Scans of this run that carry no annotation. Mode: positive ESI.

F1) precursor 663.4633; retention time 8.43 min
181.082(3)
237.107(5)
343.175(4)
383.286(5)
551.327(3)
661.321(4)
661.451(5)
661.516(5)
663.464(100)

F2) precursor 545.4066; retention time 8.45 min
181.086(3)
248.197(6)
249.208(5)
277.177(3)
487.304(3)
543.322(4)
545.402(100)

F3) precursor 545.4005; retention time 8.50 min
181.080(4)
197.076(3)
239.089(4)
293.134(4)
543.387(5)
543.441(4)
545.400(100)

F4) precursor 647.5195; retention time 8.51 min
181.083(2)
197.080(1)
253.104(1)
277.139(1)
329.159(1)
349.232(9)
350.238(2)
463.374(7)
464.377(2)
477.389(7)
478.400(2)
491.405(5)
505.417(2)
644.526(2)
645.470(2)
645.536(2)
647.519(100)

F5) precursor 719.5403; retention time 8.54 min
181.087(2)
197.077(1)
251.126(3)
307.186(30)
308.191(4)
403.201(1)
421.253(17)
422.259(3)
435.342(8)
436.348(2)
465.347(1)
549.411(16)
550.415(6)
719.541(100)

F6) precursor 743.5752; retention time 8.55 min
181.080(3)
209.079(4)
221.114(3)
227.145(4)
237.110(4)
325.159(4)
337.161(3)
337.249(8)
338.260(3)
369.187(3)
395.255(3)
411.325(24)
740.658(5)
741.438(5)
741.612(4)
743.577(100)

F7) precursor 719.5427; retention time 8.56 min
207.101(2)
251.124(6)
307.146(2)
307.187(32)
308.191(6)
329.154(2)
421.255(22)
422.257(7)
435.349(4)
549.412(11)
550.413(6)
719.542(100)

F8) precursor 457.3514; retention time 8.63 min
165.052(6)
179.101(5)
181.086(6)
193.085(5)
197.075(6)
209.076(6)
237.112(4)
457.351(100)

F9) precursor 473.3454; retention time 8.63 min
209.082(3)
471.341(6)
473.345(100)

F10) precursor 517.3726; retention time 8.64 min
195.098(4)
255.118(6)
515.360(13)
515.438(3)
517.372(100)

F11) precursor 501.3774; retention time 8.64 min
181.085(6)
183.071(3)
207.095(3)
221.115(4)
223.093(3)
239.089(4)
255.123(4)
499.325(3)
501.379(100)

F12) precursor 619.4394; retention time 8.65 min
183.064(3)
329.155(4)
477.990(5)
540.005(4)
558.024(4)
617.432(6)
619.439(100)

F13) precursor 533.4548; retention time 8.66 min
179.101(2)
181.083(2)
193.084(2)
209.082(2)
255.121(3)
530.370(2)
531.387(100)
533.454(77)

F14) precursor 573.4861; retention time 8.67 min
531.441(5)
573.488(100)

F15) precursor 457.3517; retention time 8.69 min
165.090(3)
195.099(3)
366.849(4)
457.349(100)

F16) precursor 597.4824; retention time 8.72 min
195.098(5)
237.106(4)
311.145(5)
594.516(10)
595.308(6)
595.511(6)
597.483(100)

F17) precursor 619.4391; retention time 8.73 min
455.983(4)
540.008(11)
558.018(5)
617.411(5)
617.469(3)
619.439(100)

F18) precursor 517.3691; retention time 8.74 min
183.062(5)
255.123(4)
295.152(4)
515.364(17)
517.372(100)

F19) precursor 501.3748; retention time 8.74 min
181.084(6)
501.377(100)

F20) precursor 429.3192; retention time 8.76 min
235.129(5)
427.271(7)
429.320(100)

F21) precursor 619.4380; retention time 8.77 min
177.087(4)
393.971(5)
477.989(4)
539.997(8)
617.361(4)
617.412(3)
619.437(100)

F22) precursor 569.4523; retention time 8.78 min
181.080(6)
267.121(13)
271.163(8)
286.272(5)
311.146(5)
343.258(92)
344.261(21)
567.496(6)
569.453(100)

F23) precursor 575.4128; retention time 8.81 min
147.113(2)
151.076(2)
161.132(2)
179.069(2)
181.082(2)
245.226(5)
254.249(3)
263.238(3)
276.229(5)
329.151(2)
573.396(4)
573.506(2)
575.413(100)

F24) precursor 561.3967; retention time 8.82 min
262.217(5)
559.393(9)
559.441(8)
561.395(100)

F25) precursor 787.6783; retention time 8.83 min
341.159(3)
503.407(6)
727.660(3)
784.620(6)
785.657(4)
787.679(100)

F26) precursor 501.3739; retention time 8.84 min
181.083(4)
197.081(5)
221.114(4)
255.119(4)
501.376(100)

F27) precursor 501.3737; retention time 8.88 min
183.059(3)
193.082(4)
195.097(4)
235.130(3)
253.104(5)
255.121(4)
256.117(4)
295.152(4)
499.251(4)
499.319(3)
501.375(100)

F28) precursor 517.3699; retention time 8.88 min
223.091(3)
263.167(3)
515.361(10)
517.370(100)

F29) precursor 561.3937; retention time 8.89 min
559.313(5)
559.396(9)
561.395(100)

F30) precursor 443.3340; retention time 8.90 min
181.082(2)
209.079(2)
255.117(2)
443.334(100)

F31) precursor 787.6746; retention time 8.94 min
237.113(4)
503.407(8)
561.486(4)
785.669(7)
787.677(100)

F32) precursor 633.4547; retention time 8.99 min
181.084(8)
197.078(5)
219.136(5)
329.160(6)
630.442(5)
631.299(5)
631.447(5)
633.456(100)

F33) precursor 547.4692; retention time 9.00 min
181.083(4)
237.105(4)
298.345(4)
545.401(92)
547.469(100)

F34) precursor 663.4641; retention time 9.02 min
197.076(4)
237.111(4)
311.152(4)
661.467(8)
661.561(13)
663.463(100)

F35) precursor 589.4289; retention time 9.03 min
197.075(2)
205.085(2)
383.171(2)
531.422(2)
545.451(5)
587.501(100)
589.428(46)

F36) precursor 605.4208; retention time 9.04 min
197.077(7)
237.107(5)
295.153(10)
329.157(7)
602.549(29)
603.377(6)
603.412(7)
603.485(8)
603.549(29)
605.420(100)

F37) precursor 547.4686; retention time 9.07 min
298.344(4)
337.166(3)
545.294(5)
545.403(100)
547.467(16)

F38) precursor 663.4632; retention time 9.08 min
235.129(6)
237.113(4)
249.111(5)
335.187(4)
363.284(5)
495.265(4)
660.562(6)
661.453(8)
663.467(100)

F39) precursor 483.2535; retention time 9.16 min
181.084(77)
183.067(45)
195.096(47)
209.080(61)
221.115(99)
235.133(100)
237.109(92)
251.120(44)
309.167(70)
481.273(47)
483.252(55)

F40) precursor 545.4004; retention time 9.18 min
209.074(4)
251.124(4)
543.355(5)
543.391(4)
543.563(3)
545.401(100)

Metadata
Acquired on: maXis
Sample: material: synthetic acyl ester mixture with fatty acid C19:0; run type: standard; method: LC-MS/MS, maXis Q-ToF, positive mode
Study: Synthetic mixtures of acyl esters
MassIVE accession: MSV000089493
